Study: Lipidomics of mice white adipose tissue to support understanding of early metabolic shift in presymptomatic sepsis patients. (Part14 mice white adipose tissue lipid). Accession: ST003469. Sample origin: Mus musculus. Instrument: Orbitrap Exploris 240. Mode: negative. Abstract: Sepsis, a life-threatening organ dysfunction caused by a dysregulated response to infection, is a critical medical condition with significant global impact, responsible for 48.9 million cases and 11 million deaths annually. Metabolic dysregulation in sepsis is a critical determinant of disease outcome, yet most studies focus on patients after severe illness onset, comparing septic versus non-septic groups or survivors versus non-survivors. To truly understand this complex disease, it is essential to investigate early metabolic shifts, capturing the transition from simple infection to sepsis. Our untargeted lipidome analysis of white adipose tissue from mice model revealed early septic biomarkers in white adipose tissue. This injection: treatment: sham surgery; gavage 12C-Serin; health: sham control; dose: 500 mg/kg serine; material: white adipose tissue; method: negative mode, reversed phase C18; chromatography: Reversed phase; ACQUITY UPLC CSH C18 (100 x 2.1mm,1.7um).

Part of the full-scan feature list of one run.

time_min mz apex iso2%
12.32 1196.030 5.0e5 -
12.33 1187.998 3.1e5 83
12.34 1029.157 1.3e6 19
12.37 1229.204 3.6e5 -
12.39 1242.075 6.7e5 79
12.39 1115.212 5.7e5 98
12.39 1161.218 5.2e5 107
12.39 1231.199 5.2e5 64
12.39 1152.188 3.0e5 -
12.40 1240.076 4.2e5 -
12.40 1250.106 3.5e5 -
12.41 1153.187 3.8e5 60
12.61 1040.091 6.6e5 -
12.61 1132.130 3.8e5 -
12.62 1036.096 2.5e6 -
12.62 1065.188 1.3e6 -
12.62 1068.199 4.2e5 96
12.62 1007.235 4.1e5 -
12.63 1106.135 3.5e5 -
12.63 1105.139 3.1e5 -
12.64 1034.098 1.7e6 -
12.64 963.269 6.9e5 66
12.64 1139.153 4.8e5 -
12.64 1131.132 4.7e5 -
12.64 1040.229 4.4e5 -
12.64 1063.134 4.2e5 -
12.64 955.121 4.1e5 -
12.64 1133.130 4.1e5 45
12.64 1090.154 2.8e5 41
12.65 1008.236 3.6e5 62
12.65 1142.145 3.5e5 -
12.67 1064.188 1.6e6 -
12.67 1066.185 1.3e6 -
12.67 1059.157 7.0e5 50
12.67 1078.236 3.1e5 -
12.68 1039.229 1.1e6 -
12.68 1062.136 3.9e5 -
12.68 1041.090 3.9e5 -
12.68 1085.129 3.4e5 -
12.69 1038.094 1.8e6 -
12.69 1035.099 1.5e6 -
12.69 1089.158 3.2e5 -
12.77 832.607 6.2e5 17
12.77 1053.169 4.1e5 -
12.77 1051.176 3.4e5 -
12.77 1071.098 2.9e5 -
12.80 1062.066 7.0e5 60
12.80 1060.067 4.5e5 -
12.80 1072.096 4.0e5 -
12.81 1070.092 4.0e5 -
12.81 1052.039 3.5e5 -
12.85 1105.083 1.7e6 -
12.85 1073.097 3.5e5 -
12.88 1085.169 7.9e5 -
12.88 1007.166 6.6e5 30
12.88 1024.178 3.1e5 -
12.88 1115.059 2.7e5 -
12.91 1018.196 2.9e5 -
12.96 215.868 3.5e5 -
12.96 207.837 3.4e5 -
12.96 205.840 3.4e5 -
13.01 1095.209 3.0e5 -
13.04 1117.139 3.5e5 -
13.04 1310.072 2.8e5 -
13.06 1302.042 5.2e5 66
13.06 1139.067 4.3e5 -
13.06 1300.043 2.8e5 -
13.07 1057.224 6.7e5 101
13.07 610.542 4.4e5 -
13.07 1127.171 4.2e5 82
13.07 1128.034 3.9e5 72
13.07 1136.066 3.5e5 -
13.07 1313.070 3.3e5 -
13.07 1118.140 3.2e5 -
13.07 1108.113 3.0e5 -
13.07 1125.171 2.7e5 -
13.08 1110.118 2.4e6 85
13.08 1084.165 1.6e6 -
13.08 1106.083 8.2e5 -
13.08 1055.091 6.4e5 104
13.08 1239.169 3.4e5 -
13.09 1180.180 5.2e5 -
13.10 1152.022 1.9e6 70
13.10 880.142 1.4e6 12
13.10 1150.024 1.3e6 -
13.10 1037.194 6.9e5 85
13.10 1137.068 4.0e5 -
13.10 1240.072 3.5e5 -
13.11 1160.054 1.3e6 -
13.11 972.189 8.2e5 -
13.11 1252.106 6.6e5 61
13.11 1242.073 6.3e5 58
13.11 1138.065 5.2e5 -
13.11 1107.089 3.7e5 -
13.11 921.151 3.5e5 -
13.11 922.150 3.4e5 66
13.11 1140.066 3.3e5 -
13.12 1063.137 2.7e6 52
13.12 1061.139 2.1e6 -
13.12 1162.052 1.6e6 47
